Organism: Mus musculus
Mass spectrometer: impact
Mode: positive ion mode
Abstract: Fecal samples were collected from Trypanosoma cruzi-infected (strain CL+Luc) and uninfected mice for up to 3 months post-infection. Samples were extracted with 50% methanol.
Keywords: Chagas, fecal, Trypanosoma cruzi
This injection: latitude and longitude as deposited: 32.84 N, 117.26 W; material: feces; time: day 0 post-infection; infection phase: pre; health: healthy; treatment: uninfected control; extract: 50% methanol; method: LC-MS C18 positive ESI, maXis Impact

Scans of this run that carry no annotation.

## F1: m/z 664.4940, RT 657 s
mz[117.0950] = 67
mz[380.2484] = 66
mz[389.2544] = 70
mz[409.2678] = 70
mz[438.2926] = 76
mz[447.2944] = 100
mz[467.3113] = 64
mz[496.3297] = 55
mz[505.3346] = 90
mz[563.3796] = 66
mz[621.4203] = 93
mz[662.4532] = 65
mz[662.7034] = 74
mz[662.9553] = 53

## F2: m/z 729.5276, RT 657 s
mz[99.0848] = 56
mz[117.0947] = 100
mz[157.1266] = 50
mz[175.1364] = 60
mz[389.2510] = 47
mz[438.2899] = 48
mz[446.2902] = 55
mz[447.2908] = 46
mz[505.3358] = 48
mz[563.3740] = 51
mz[621.4187] = 56
mz[695.4492] = 43
mz[727.4741] = 70
mz[727.9822] = 67

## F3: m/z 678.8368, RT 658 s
mz[117.0958] = 73
mz[389.2496] = 71
mz[409.2696] = 89
mz[431.2791] = 100
mz[433.2793] = 71
mz[438.2909] = 92
mz[447.2949] = 95
mz[467.3104] = 66
mz[496.3345] = 83
mz[505.3356] = 66
mz[548.3580] = 57
mz[563.3748] = 66
mz[583.8951] = 61
mz[621.4189] = 62

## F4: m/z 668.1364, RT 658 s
mz[117.0943] = 42
mz[380.2451] = 42
mz[389.2515] = 52
mz[409.2701] = 59
mz[438.2903] = 55
mz[447.2943] = 77
mz[467.3086] = 57
mz[467.8111] = 39
mz[496.3305] = 40
mz[505.3341] = 47
mz[554.3746] = 32
mz[563.3755] = 48
mz[621.4174] = 45
mz[666.4508] = 100

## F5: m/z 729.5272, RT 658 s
mz[117.0949] = 78
mz[157.1260] = 45
mz[175.1355] = 77
mz[233.1779] = 58
mz[380.2482] = 62
mz[389.2555] = 61
mz[438.2914] = 56
mz[505.3342] = 84
mz[563.3744] = 57
mz[579.3744] = 52
mz[679.4598] = 48
mz[726.4941] = 53
mz[727.4774] = 100
mz[727.9756] = 80

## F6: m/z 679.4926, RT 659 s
mz[117.0941] = 17
mz[389.2497] = 15
mz[402.2585] = 17
mz[409.2716] = 16
mz[438.2913] = 18
mz[447.2925] = 24
mz[460.3016] = 17
mz[467.3087] = 18
mz[496.3254] = 22
mz[505.3351] = 16
mz[621.4142] = 17
mz[677.4553] = 81
mz[677.7101] = 100
mz[677.9579] = 78

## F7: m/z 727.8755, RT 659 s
mz[99.0836] = 27
mz[117.0943] = 40
mz[175.1369] = 37
mz[409.2675] = 27
mz[438.2927] = 29
mz[447.2919] = 35
mz[475.3087] = 42
mz[505.3326] = 38
mz[724.7548] = 28
mz[724.9901] = 51
mz[725.2396] = 84
mz[725.4904] = 100
mz[725.7430] = 73
mz[725.9911] = 28

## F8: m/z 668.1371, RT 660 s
mz[117.0935] = 32
mz[186.1270] = 30
mz[371.2398] = 27
mz[380.2450] = 41
mz[389.2522] = 55
mz[409.2681] = 47
mz[438.2890] = 50
mz[447.2910] = 55
mz[467.3073] = 54
mz[496.3283] = 40
mz[505.3327] = 56
mz[563.3772] = 55
mz[621.4165] = 53
mz[666.4507] = 100

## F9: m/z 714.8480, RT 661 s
mz[117.0941] = 96
mz[157.1239] = 78
mz[175.1341] = 84
mz[389.2522] = 63
mz[409.2664] = 62
mz[447.2914] = 100
mz[453.2912] = 61
mz[477.2990] = 61
mz[482.3140] = 82
mz[505.3289] = 83
mz[511.3367] = 58
mz[540.3557] = 58
mz[679.4570] = 96
mz[709.4732] = 58

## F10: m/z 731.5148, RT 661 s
mz[117.0938] = 100
mz[175.1378] = 69
mz[389.2557] = 74
mz[438.2878] = 85
mz[447.2964] = 65
mz[467.3105] = 71
mz[475.3040] = 66
mz[504.3261] = 65
mz[563.3713] = 59
mz[621.4151] = 70
mz[679.4589] = 67
mz[727.9750] = 56
mz[728.4760] = 58
mz[729.7334] = 55

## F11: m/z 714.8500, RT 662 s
mz[117.0947] = 86
mz[157.1237] = 70
mz[175.1362] = 100
mz[389.2544] = 75
mz[419.2631] = 95
mz[424.2763] = 67
mz[447.2890] = 85
mz[453.2947] = 84
mz[467.3121] = 79
mz[496.3335] = 80
mz[505.3336] = 93
mz[535.3434] = 64
mz[621.4175] = 91
mz[679.4612] = 79

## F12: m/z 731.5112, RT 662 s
mz[99.0843] = 9
mz[117.0945] = 11
mz[175.1374] = 8
mz[233.1770] = 8
mz[388.2471] = 8
mz[417.2677] = 10
mz[438.2901] = 8
mz[447.2944] = 9
mz[467.3133] = 9
mz[496.8352] = 9
mz[621.4220] = 8
mz[727.9780] = 11
mz[729.7338] = 8
mz[731.5022] = 100
